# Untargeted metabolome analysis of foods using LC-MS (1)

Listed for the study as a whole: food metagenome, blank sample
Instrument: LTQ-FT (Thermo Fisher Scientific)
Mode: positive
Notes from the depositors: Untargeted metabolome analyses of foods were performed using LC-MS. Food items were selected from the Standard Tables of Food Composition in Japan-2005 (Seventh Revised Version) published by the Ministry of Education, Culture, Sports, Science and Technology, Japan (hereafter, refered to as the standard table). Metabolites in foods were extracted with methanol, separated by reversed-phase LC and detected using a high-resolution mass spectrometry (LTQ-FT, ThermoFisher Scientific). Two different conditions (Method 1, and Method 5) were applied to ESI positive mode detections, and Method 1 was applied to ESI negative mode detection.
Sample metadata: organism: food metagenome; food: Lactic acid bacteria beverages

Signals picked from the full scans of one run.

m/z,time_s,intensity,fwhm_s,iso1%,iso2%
1207.973,2761,2.4e4,24,201,-
1104.762,2761,2.4e4,54,-,-
919.187,2761,2.3e4,21,-,-
725.184,2761,2.1e4,10,-,-
948.246,2761,2.0e4,18,-,-
978.275,2761,1.9e4,19,-,-
973.180,2761,1.7e4,23,108,-
1262.662,2761,1.4e4,8,-,-
919.331,2763,2.1e4,17,-,-
989.777,2763,1.9e4,10,-,-
1065.685,2763,1.9e4,17,-,-
684.389,2765,6.9e4,13,78,-
542.807,2765,5.0e4,7,65,-
906.438,2765,3.6e4,21,71,-
725.386,2765,3.2e4,10,-,-
939.486,2765,3.2e4,37,-,-
1071.885,2765,3.0e4,21,83,-
1065.601,2765,1.7e4,15,-,-
882.920,2767,4.2e4,11,114,-
934.664,2767,2.2e4,15,-,-
989.994,2767,1.8e4,21,-,-
613.773,2769,5.4e4,56,-,-
424.925,2769,3.0e4,31,-,-
394.574,2769,2.9e4,35,-,-
1065.761,2769,2.4e4,9,-,-
460.334,2769,2.0e4,31,-,-
1072.211,2771,1.8e4,19,-,-
1129.403,2771,1.7e4,31,-,-
763.900,2773,6.8e4,15,88,-
939.236,2773,3.3e4,33,-,-
989.921,2773,2.2e4,17,80,-
893.913,2773,2.0e4,15,-,-
1000.774,2774,2.4e4,14,-,-
731.879,2774,2.3e4,17,72,-
690.473,2776,4.5e4,6,-,-
613.755,2776,4.2e4,28,-,-
552.382,2776,3.2e4,28,-,-
1000.521,2776,2.3e4,16,118,-
978.204,2776,2.1e4,17,-,-
965.488,2776,2.1e4,14,-,-
611.834,2776,1.5e4,8,-,-
1101.565,2778,1.8e4,16,77,-
1154.658,2778,1.6e4,13,-,-
978.131,2778,1.6e4,23,-,-
1099.056,2780,2.1e4,12,-,-
1106.919,2780,1.5e4,22,-,-
1001.353,2780,1.5e4,24,-,-
674.354,2782,4.2e4,14,78,-
1126.227,2782,2.7e4,10,-,-
432.242,2782,2.1e4,10,-,-
1065.921,2782,1.7e4,10,-,-
1011.784,2782,1.6e4,22,-,-
983.957,2784,3.2e4,14,-,-
509.777,2784,3.2e4,12,-,-
1042.056,2784,2.3e4,30,-,-
1153.076,2784,1.5e4,14,-,-
960.750,2786,4.1e4,28,-,-
983.755,2786,2.8e4,12,-,-
774.439,2786,2.5e4,12,79,-
984.156,2786,2.4e4,12,-,-
570.967,2786,2.3e4,23,108,-
1107.616,2786,1.9e4,20,-,-
1056.591,2788,2.0e4,12,-,-
1099.391,2788,1.9e4,28,-,-
391.284,2790,1.6e4,58,-,-
1017.547,2793,4.3e4,39,67,-
960.499,2793,4.1e4,24,94,-
635.312,2793,3.7e4,10,43,-
940.738,2793,2.9e4,18,-,-
739.078,2793,1.6e4,10,-,-
1023.778,2794,4.9e4,14,-,-
940.938,2794,3.8e4,10,-,-
940.535,2794,2.1e4,22,-,-
960.250,2794,2.1e4,16,-,-
1056.190,2794,1.7e4,12,-,-
941.140,2794,1.7e4,10,-,-
509.276,2797,6.9e4,34,48,-
1150.628,2797,5.4e4,18,158,-
1024.180,2797,3.1e4,16,-,-
424.919,2797,2.8e4,48,-,-
394.567,2797,2.5e4,32,-,-
1095.058,2797,2.3e4,20,-,-
767.420,2799,6.5e4,20,142,-
1023.978,2799,4.7e4,12,-,-
1024.379,2799,3.7e4,10,-,-
961.251,2799,3.0e4,22,-,-
1095.310,2799,2.6e4,18,-,-
1023.579,2799,2.5e4,12,51,-
1095.811,2799,1.5e4,14,-,-
931.527,2803,6.8e4,15,107,-
1179.858,2803,2.1e4,39,-,-
1056.546,2803,2.0e4,20,203,-
817.926,2803,1.9e4,15,-,-
502.171,2803,1.6e4,28,-,-
1095.562,2803,1.5e4,21,-,-
613.763,2805,4.4e4,20,-,-
690.480,2805,4.3e4,16,-,-
789.114,2805,3.2e4,13,-,-
621.352,2805,1.8e4,10,100,-
961.501,2805,1.6e4,18,-,-
